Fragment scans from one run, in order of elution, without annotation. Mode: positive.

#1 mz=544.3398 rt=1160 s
<mzs>342.870 211.941 211.929 211.922 211.900 191.779 98.898 65.927 65.888 61.943 58.983</mzs>
<intensities>5 100 39 23 24 4 5 4 5 5 4</intensities>

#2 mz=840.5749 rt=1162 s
<mzs>712.785 644.764 626.753 608.744 546.789 528.777 524.806 453.301 330.134</mzs>
<intensities>7 28 12 3 100 22 3 2 2</intensities>

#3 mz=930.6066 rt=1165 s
<mzs>776.427 650.065 551.495 550.492 549.489 531.041 373.682 283.283 282.279 211.937 211.912 211.899</mzs>
<intensities>4 4 22 19 7 4 4 25 31 100 8 4</intensities>

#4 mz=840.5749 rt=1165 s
<mzs>712.734 644.764 626.754 546.788 528.777</mzs>
<intensities>3 27 9 100 19</intensities>

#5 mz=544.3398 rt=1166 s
<mzs>387.005 223.989 211.769 211.756 194.183 130.033 73.930 50.067</mzs>
<intensities>4 4 15 100 4 3 4 3</intensities>

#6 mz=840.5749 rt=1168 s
<mzs>712.932 695.750 658.618 644.764 626.753 546.788 528.777 424.339 347.053 175.176 117.045 93.087</mzs>
<intensities>7 2 2 28 11 100 20 3 2 2 2 2</intensities>

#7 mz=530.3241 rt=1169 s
<mzs>495.441 485.347 444.896 359.205 341.308 313.273 291.232 257.211 211.948 211.935 211.913 211.907 133.086 73.029</mzs>
<intensities>44 25 5 51 6 7 8 9 71 100 16 21 7 8</intensities>

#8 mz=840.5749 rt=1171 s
<mzs>712.115 644.765 626.757 608.745 585.216 546.788 528.777 469.226 255.814 182.832 96.952</mzs>
<intensities>4 17 15 3 2 100 23 2 2 2 3</intensities>

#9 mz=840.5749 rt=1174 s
<mzs>712.637 712.571 644.765 632.900 626.754 608.742 546.789 528.777 200.137 186.850 114.922 111.147 87.081 68.084</mzs>
<intensities>4 5 21 3 15 3 100 22 2 2 2 2 3 2</intensities>

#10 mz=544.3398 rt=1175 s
<mzs>514.449 297.075 279.264 274.128 260.783 228.159 227.104 211.768 211.755 154.825 80.111</mzs>
<intensities>4 4 4 4 4 4 4 13 100 4 3</intensities>

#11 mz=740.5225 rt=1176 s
<mzs>575.503 547.474 399.994 260.010 228.227 211.956 211.947 211.938 211.928 211.916 211.903 211.887 142.948 59.019</mzs>
<intensities>18 6 5 5 5 10 30 41 34 22 100 17 28 5</intensities>

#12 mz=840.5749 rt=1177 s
<mzs>712.593 644.766 626.750 608.740 585.010 575.660 546.789 528.779 275.901 251.206 114.924 77.105 70.972 68.042</mzs>
<intensities>10 26 9 4 3 3 100 15 3 4 3 3 4 3</intensities>

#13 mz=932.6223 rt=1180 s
<mzs>638.750 540.779 440.863 230.849 211.951 211.942 211.933 211.924 211.913 211.900 211.885 211.875 194.773 162.112</mzs>
<intensities>5 7 5 5 14 26 29 24 18 100 17 6 5 5</intensities>

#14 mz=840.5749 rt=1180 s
<mzs>767.903 711.872 644.766 626.753 608.745 560.671 546.788 528.777 373.268 338.259 191.826 127.863 68.051 67.884</mzs>
<intensities>3 5 21 5 3 2 100 21 2 2 2 2 3 3</intensities>

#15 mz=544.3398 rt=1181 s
<mzs>398.411 286.335 260.781 227.011 212.029 211.767 211.755 200.853 195.091 152.094 71.016 66.906</mzs>
<intensities>4 5 6 5 5 39 100 5 4 5 5 4</intensities>

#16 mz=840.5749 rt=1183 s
<mzs>644.764 626.754 608.745 546.789 528.777 308.155 263.989 211.954 211.944 211.934 211.923 211.910 211.893 165.936</mzs>
<intensities>25 10 4 100 17 3 2 9 21 24 17 28 28 2</intensities>

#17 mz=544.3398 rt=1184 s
<mzs>521.757 415.865 413.841 391.314 364.736 286.953 249.918 211.964 211.952 211.941 211.930 211.917 211.900 185.174</mzs>
<intensities>6 7 6 6 6 6 7 9 31 73 69 37 100 7</intensities>

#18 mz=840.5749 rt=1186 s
<mzs>832.431 712.832 712.767 644.764 626.754 608.745 546.789 528.779 475.748 277.248 252.932 147.049 68.064 67.882</mzs>
<intensities>2 4 5 32 12 8 100 21 2 2 2 2 2 3</intensities>

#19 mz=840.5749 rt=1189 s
<mzs>712.768 644.764 626.754 608.747 546.789 528.777 306.958 273.991 78.928</mzs>
<intensities>4 29 11 3 100 20 2 2 2</intensities>

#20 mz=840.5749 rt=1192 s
<mzs>712.980 644.765 626.753 608.742 546.788 528.778 524.807</mzs>
<intensities>4 22 11 3 100 17 3</intensities>

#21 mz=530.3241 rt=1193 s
<mzs>495.441 485.347 484.390 380.743 359.206 359.185 354.026 291.232 211.944 211.932 211.923 211.897 165.091 133.086</mzs>
<intensities>20 25 6 5 45 8 7 7 100 57 9 6 6 20</intensities>

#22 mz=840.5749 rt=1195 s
<mzs>712.006 653.785 644.766 626.755 546.789 528.778 524.807 225.985 114.940 67.956</mzs>
<intensities>8 3 23 16 100 21 2 2 2 2</intensities>

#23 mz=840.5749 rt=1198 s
<mzs>772.699 712.595 644.764 626.753 546.789 538.005 528.779 524.806 506.795 503.165 410.034 70.956</mzs>
<intensities>2 9 19 11 100 2 23 3 2 3 2 3</intensities>

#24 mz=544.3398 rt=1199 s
<mzs>458.713 453.525 351.030 285.946 270.961 211.765 211.753 184.939 74.974 71.094 60.068</mzs>
<intensities>5 5 4 5 5 100 52 5 4 5 5</intensities>

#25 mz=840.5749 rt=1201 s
<mzs>712.665 644.764 626.755 608.749 546.789 528.778</mzs>
<intensities>4 25 8 3 100 26</intensities>

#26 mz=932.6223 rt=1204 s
<mzs>758.620 542.170 540.776 520.439 518.761 293.123 228.195 211.946 211.935 211.917 211.897 161.901 138.172 112.906</mzs>
<intensities>6 5 8 6 6 6 6 66 100 42 38 6 6 6</intensities>

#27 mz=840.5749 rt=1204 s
<mzs>712.386 709.526 644.765 626.754 608.745 546.788 528.778 521.206 307.828 253.159 116.053 70.939 68.014</mzs>
<intensities>10 2 27 11 5 100 24 2 2 2 2 2 3</intensities>

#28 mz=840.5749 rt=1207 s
<mzs>827.347 798.986 644.767 626.754 561.060 546.788 540.122 528.777 211.941 211.929 211.901 211.895 166.136</mzs>
<intensities>2 2 24 12 2 100 2 21 40 22 9 8 2</intensities>

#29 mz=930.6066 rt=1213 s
<mzs>889.432 738.759 700.574 504.205 378.308 325.223 293.775 211.951 211.939 211.922 211.913 211.889 169.027 142.037</mzs>
<intensities>4 4 4 4 4 4 5 17 100 17 19 7 4 4</intensities>

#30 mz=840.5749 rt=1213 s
<mzs>712.755 644.766 626.754 608.744 546.788 528.777 400.706 242.737 67.951</mzs>
<intensities>9 25 12 9 100 24 2 2 2</intensities>

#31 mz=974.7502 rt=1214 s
<mzs>748.670 527.823 211.943 211.931 211.913 211.906 211.885 89.953 82.993 76.090</mzs>
<intensities>6 5 76 100 33 33 7 5 5 5</intensities>

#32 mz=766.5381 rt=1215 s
<mzs>663.071 623.567 622.224 542.603 528.724 378.822 231.149 211.949 211.937 211.912 211.889 136.049 135.919 125.008</mzs>
<intensities>5 4 5 5 5 5 4 37 100 23 9 6 4 5</intensities>

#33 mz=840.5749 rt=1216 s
<mzs>712.963 644.764 626.752 608.742 546.788 528.778</mzs>
<intensities>9 23 8 8 100 24</intensities>

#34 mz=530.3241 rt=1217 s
<mzs>495.440 485.347 359.207 313.272 291.232 257.211 211.960 211.946 211.934 211.925 211.908 211.898 177.112 133.086</mzs>
<intensities>29 27 39 7 20 6 13 100 56 18 12 20 7 8</intensities>

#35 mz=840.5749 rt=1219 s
<mzs>711.619 644.765 626.753 608.742 546.788 528.779 506.795 74.079</mzs>
<intensities>4 25 8 3 100 20 2 2</intensities>

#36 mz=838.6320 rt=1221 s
<mzs>779.608 545.370 544.781 465.357 424.808 411.405 406.155 286.331 211.944 211.932 211.906 211.902 135.117 59.897</mzs>
<intensities>8 6 7 9 6 6 6 6 100 90 29 26 6 5</intensities>

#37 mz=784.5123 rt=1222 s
<mzs>252.002 249.210 211.949 211.937 211.908 211.885 207.998 102.880</mzs>
<intensities>4 4 31 100 19 5 9 4</intensities>

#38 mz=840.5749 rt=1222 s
<mzs>712.635 712.570 644.766 626.753 608.744 546.788 528.779</mzs>
<intensities>3 4 28 11 3 100 20</intensities>

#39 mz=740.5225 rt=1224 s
<mzs>647.032 581.767 568.700 556.692 550.713 211.944 211.932 211.910 211.881 78.958</mzs>
<intensities>6 6 6 6 6 100 75 35 6 6</intensities>

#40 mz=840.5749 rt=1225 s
<mzs>808.360 712.640 644.766 626.754 608.742 546.789 528.779 349.121 97.881</mzs>
<intensities>2 8 26 13 3 100 20 2 2</intensities>

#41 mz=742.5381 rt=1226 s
<mzs>678.701 644.764 626.753 608.742 546.788 528.778 510.768 358.712 309.276 249.022 211.952 211.941 211.916 166.116</mzs>
<intensities>2 4 4 3 100 75 8 2 2 2 14 49 9 2</intensities>

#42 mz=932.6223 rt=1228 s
<mzs>895.131 887.060 810.482 540.774 420.050 252.279 211.938 211.928 211.920 211.898 151.993 126.161 118.905 101.881</mzs>
<intensities>5 5 4 8 4 5 100 36 23 25 4 5 4 5</intensities>

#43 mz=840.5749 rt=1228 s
<mzs>711.655 711.593 644.765 626.751 546.788 528.778 80.951 70.946</mzs>
<intensities>3 2 21 11 100 20 2 2</intensities>

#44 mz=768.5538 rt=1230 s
<mzs>712.935 708.745 667.961 579.534 495.404 482.813 467.373 465.281 221.142 62.916</mzs>
<intensities>15 4 4 50 72 4 100 4 4 5</intensities>

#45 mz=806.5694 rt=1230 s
<mzs>737.726 556.701 324.141 275.012 211.938 211.927 211.915 211.890 211.883 152.148 60.088</mzs>
<intensities>4 4 4 4 100 20 18 4 5 4 4</intensities>

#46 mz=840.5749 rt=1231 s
<mzs>644.766 626.755 546.788 528.777 524.806 211.939 211.915 211.907 211.876</mzs>
<intensities>25 10 100 21 2 48 3 3 2</intensities>

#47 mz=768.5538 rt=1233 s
<mzs>712.939 712.875 697.901 584.907 579.533 495.404 467.373 354.189 262.862 173.117 155.884 120.852</mzs>
<intensities>7 10 5 5 56 92 100 5 6 5 6 5</intensities>

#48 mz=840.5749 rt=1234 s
<mzs>781.628 776.367 712.807 672.987 644.766 626.754 546.789 528.779 478.958 263.159 202.099 143.843 121.057 70.973</mzs>
<intensities>3 2 4 2 27 12 100 21 2 2 2 3 2 2</intensities>

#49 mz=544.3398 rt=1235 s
<mzs>461.083 352.240 259.796 212.246 211.768 211.755 160.848 139.825 65.975</mzs>
<intensities>5 4 5 5 31 100 5 4 4</intensities>

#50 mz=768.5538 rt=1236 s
<mzs>739.149 579.534 495.406 467.373 379.956 368.126 218.839 213.008 211.951 211.940 211.908 211.899 63.077 54.052</mzs>
<intensities>5 19 22 30 5 4 4 4 18 100 6 4 4 4</intensities>

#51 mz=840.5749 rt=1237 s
<mzs>712.819 712.753 644.765 626.755 608.746 546.788 528.778</mzs>
<intensities>3 3 24 9 6 100 18</intensities>

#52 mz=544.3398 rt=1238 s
<mzs>480.073 378.067 211.769 211.756 133.976 100.957 73.928 71.091 68.031</mzs>
<intensities>5 4 32 100 4 5 4 5 5</intensities>

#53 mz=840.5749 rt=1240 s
<mzs>712.938 644.764 626.754 608.742 546.788 546.740 528.778 524.806</mzs>
<intensities>3 24 14 3 100 3 20 2</intensities>

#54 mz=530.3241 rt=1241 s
<mzs>495.439 485.347 359.206 313.274 305.356 291.232 257.211 211.951 211.941 211.891 172.821 133.086 82.060 72.880</mzs>
<intensities>23 18 35 4 4 7 4 14 100 4 4 7 4 4</intensities>

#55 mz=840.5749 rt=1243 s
<mzs>781.629 711.770 698.089 644.765 626.752 608.742 546.788 528.778 510.770 272.925</mzs>
<intensities>3 4 2 27 14 7 100 24 3 2</intensities>

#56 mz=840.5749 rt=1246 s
<mzs>781.623 712.582 644.764 626.753 608.744 546.788 546.740 528.778 252.294</mzs>
<intensities>2 8 22 12 3 100 3 20 2</intensities>

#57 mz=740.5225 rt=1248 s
<mzs>683.745 664.159 494.440 446.888 211.947 211.934 211.910 211.903 206.942</mzs>
<intensities>6 5 5 6 60 100 22 23 5</intensities>

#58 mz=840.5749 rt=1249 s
<mzs>720.645 712.611 644.766 626.753 546.788 546.087 540.385 540.329 528.780 404.852 324.269 142.948 93.098 80.896</mzs>
<intensities>3 4 26 14 100 2 2 2 20 2 2 7 2 2</intensities>

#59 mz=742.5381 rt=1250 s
<mzs>644.764 626.755 608.742 549.487 546.788 528.823 528.778 528.735 510.769 506.795 448.810 211.947 211.935 211.912</mzs>
<intensities>3 5 7 6 100 3 65 3 9 2 2 26 26 11</intensities>

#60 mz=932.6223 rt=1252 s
<mzs>903.586 712.485 625.604 593.449 540.781 459.226 393.714 248.084 211.941 211.931 211.917 211.894 151.859 139.112</mzs>
<intensities>5 5 5 4 14 5 5 4 100 24 17 8 5 5</intensities>

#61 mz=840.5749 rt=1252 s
<mzs>781.634 720.646 711.737 644.765 626.755 608.743 546.788 528.778 142.948 68.021</mzs>
<intensities>2 10 7 23 9 3 100 20 10 2</intensities>

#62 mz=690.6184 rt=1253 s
<mzs>675.815 539.211 478.444 330.032 242.053 217.152 211.948 211.936 211.918 211.916 211.893 139.127 116.893 65.894</mzs>
<intensities>6 5 5 5 5 5 36 100 23 24 21 5 5 5</intensities>

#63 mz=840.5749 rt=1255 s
<mzs>720.648 705.189 644.764 626.754 608.746 546.788 528.777 398.991 211.948 211.935 211.907 142.948 128.948 60.917</mzs>
<intensities>4 2 23 18 4 100 26 3 17 44 3 10 2 2</intensities>

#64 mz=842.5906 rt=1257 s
<mzs>568.885 546.789 417.346 211.943 211.931 211.923 211.880 184.073 162.998 128.124</mzs>
<intensities>5 6 5 100 41 10 4 28 5 4</intensities>

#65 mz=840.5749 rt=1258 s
<mzs>712.804 644.765 626.756 608.743 546.788 528.777</mzs>
<intensities>7 25 15 2 100 18</intensities>

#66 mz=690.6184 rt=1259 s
<mzs>408.326 377.120 261.290 125.871 73.952 68.101 63.988</mzs>
<intensities>96 94 85 82 92 100 77</intensities>

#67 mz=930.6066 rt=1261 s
<mzs>563.716 537.844 421.024 262.907 233.795 211.951 211.938 211.913 211.909</mzs>
<intensities>5 4 5 10 4 31 100 8 8</intensities>

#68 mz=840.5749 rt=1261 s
<mzs>712.747 644.766 626.755 546.788 528.778 67.882</mzs>
<intensities>7 27 10 100 28 3</intensities>

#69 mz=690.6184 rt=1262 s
<mzs>631.893 533.603 408.325 392.307 176.926 168.064 155.966 98.009 80.947 74.003 67.953 65.098</mzs>
<intensities>76 78 99 100 79 73 94 79 77 90 84 66</intensities>

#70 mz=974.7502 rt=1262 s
<mzs>820.615 386.824 369.998 364.410 211.944 211.931 211.898 211.888</mzs>
<intensities>6 5 5 5 100 75 8 5</intensities>

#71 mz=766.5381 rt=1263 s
<mzs>764.686 371.172 342.986 281.143 211.948 211.936 211.915 211.889 78.092 65.932</mzs>
<intensities>7 8 6 5 85 100 36 8 5 6</intensities>

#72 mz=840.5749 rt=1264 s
<mzs>712.982 712.908 644.765 626.754 608.746 546.789 528.778 513.325 277.811 67.993</mzs>
<intensities>5 3 27 11 4 100 23 2 2 2</intensities>

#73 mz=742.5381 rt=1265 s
<mzs>712.784 644.763 626.755 608.745 577.519 546.859 546.788 528.777 528.730 510.768 88.887</mzs>
<intensities>7 2 3 4 11 3 100 69 2 4 2</intensities>

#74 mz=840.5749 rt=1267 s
<mzs>711.913 692.583 644.766 626.755 546.788 528.779 521.457 481.351 465.358 463.342 439.342 434.128 411.311</mzs>
<intensities>3 6 30 12 100 24 10 7 3 3 12 2 8</intensities>

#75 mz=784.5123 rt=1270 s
<mzs>689.653 681.177 211.949 211.937 211.912 211.890 211.882 205.935 203.142 65.972 59.938 54.922</mzs>
<intensities>5 5 57 100 26 7 6 4 5 5 5 5</intensities>

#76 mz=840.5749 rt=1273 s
<mzs>712.602 644.765 626.752 608.745 546.788 528.779 521.457 507.822 465.359 463.341 439.342 411.310 173.118 109.101</mzs>
<intensities>5 23 12 3 100 19 10 2 3 3 7 2 6 3</intensities>

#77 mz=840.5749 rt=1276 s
<mzs>711.709 711.644 692.581 644.765 626.755 608.739 549.488 546.788 546.740 528.777 521.455 70.933</mzs>
<intensities>4 4 2 18 10 3 2 100 3 21 4 2</intensities>

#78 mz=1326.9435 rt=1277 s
<mzs>962.928 863.610 628.076 559.604 523.474 427.338 410.865 376.334 246.093 211.941 211.916 211.890 179.140 98.918</mzs>
<intensities>4 5 5 4 7 5 5 5 4 100 20 4 4 5</intensities>

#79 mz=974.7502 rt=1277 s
<mzs>734.663 713.310 495.440 262.907 244.896 164.930</mzs>
<intensities>35 4 2 100 13 26</intensities>

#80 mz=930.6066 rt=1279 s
<mzs>577.519 549.488 358.715 262.908 261.744 211.965 211.953 211.944 211.934 211.923 211.911 211.894 111.957 77.900</mzs>
<intensities>14 9 7 12 6 8 29 53 54 41 100 65 7 7</intensities>

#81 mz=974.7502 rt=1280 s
<mzs>734.663 711.651 262.907 244.896 164.930</mzs>
<intensities>36 2 100 14 26</intensities>

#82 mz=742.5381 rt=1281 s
<mzs>712.936 626.755 608.750 570.460 546.789 528.778 510.767 488.381 487.378 426.832 360.020 273.207 224.186 174.884</mzs>
<intensities>14 4 4 5 100 72 6 14 4 4 4 4 4 4</intensities>

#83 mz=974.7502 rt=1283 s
<mzs>734.663 712.694 495.441 262.907 244.896 164.930</mzs>
<intensities>36 4 2 100 15 28</intensities>

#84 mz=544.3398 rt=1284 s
<mzs>335.913 307.030 245.144 211.770 211.757 152.847 142.062</mzs>
<intensities>6 5 5 56 100 5 5</intensities>

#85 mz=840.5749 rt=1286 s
<mzs>712.697 644.765 626.753 549.482 546.788 528.778 521.457 493.426 465.357 439.343 427.966 411.311 236.214 184.074</mzs>
<intensities>9 22 11 4 100 18 23 6 5 6 4 4 4 4</intensities>

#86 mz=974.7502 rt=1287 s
<mzs>899.501 791.168 734.663 712.610 683.843 506.339 495.439 442.293 398.308 320.003 262.907 244.896 164.930 105.055</mzs>
<intensities>3 4 40 12 4 3 6 4 4 3 100 12 31 3</intensities>

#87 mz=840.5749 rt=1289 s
<mzs>711.785 644.766 626.754 546.788 528.779 521.456 451.822</mzs>
<intensities>8 25 9 100 17 3 2</intensities>

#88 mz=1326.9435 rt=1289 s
<mzs>1122.675 718.055 617.833 566.785 523.473 211.957 211.947 211.938 211.928 211.915 211.900 211.872 185.902 98.114</mzs>
<intensities>5 5 5 5 5 9 35 52 40 30 100 5 5 5</intensities>

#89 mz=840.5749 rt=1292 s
<mzs>791.118 712.836 712.782 644.763 626.753 597.819 546.788 528.778 524.809 378.028 358.111 283.332 68.044 68.031</mzs>
<intensities>2 2 5 27 9 2 100 19 2 2 2 2 2 2</intensities>

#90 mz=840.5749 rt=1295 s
<mzs>644.764 644.664 626.755 608.746 546.788 546.741 528.778 446.246 427.243 223.057 211.945 211.932 211.909 211.885</mzs>
<intensities>30 2 10 3 100 3 19 2 2 2 38 26 13 3</intensities>

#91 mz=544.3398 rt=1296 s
<mzs>211.769 211.756 140.844 111.029</mzs>
<intensities>85 100 6 7</intensities>

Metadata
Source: Saccharomyces cerevisiae
Acquired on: Q Exactive
Method: LC-MS PRM, Q Exactive HF, C18 reverse phase
Material: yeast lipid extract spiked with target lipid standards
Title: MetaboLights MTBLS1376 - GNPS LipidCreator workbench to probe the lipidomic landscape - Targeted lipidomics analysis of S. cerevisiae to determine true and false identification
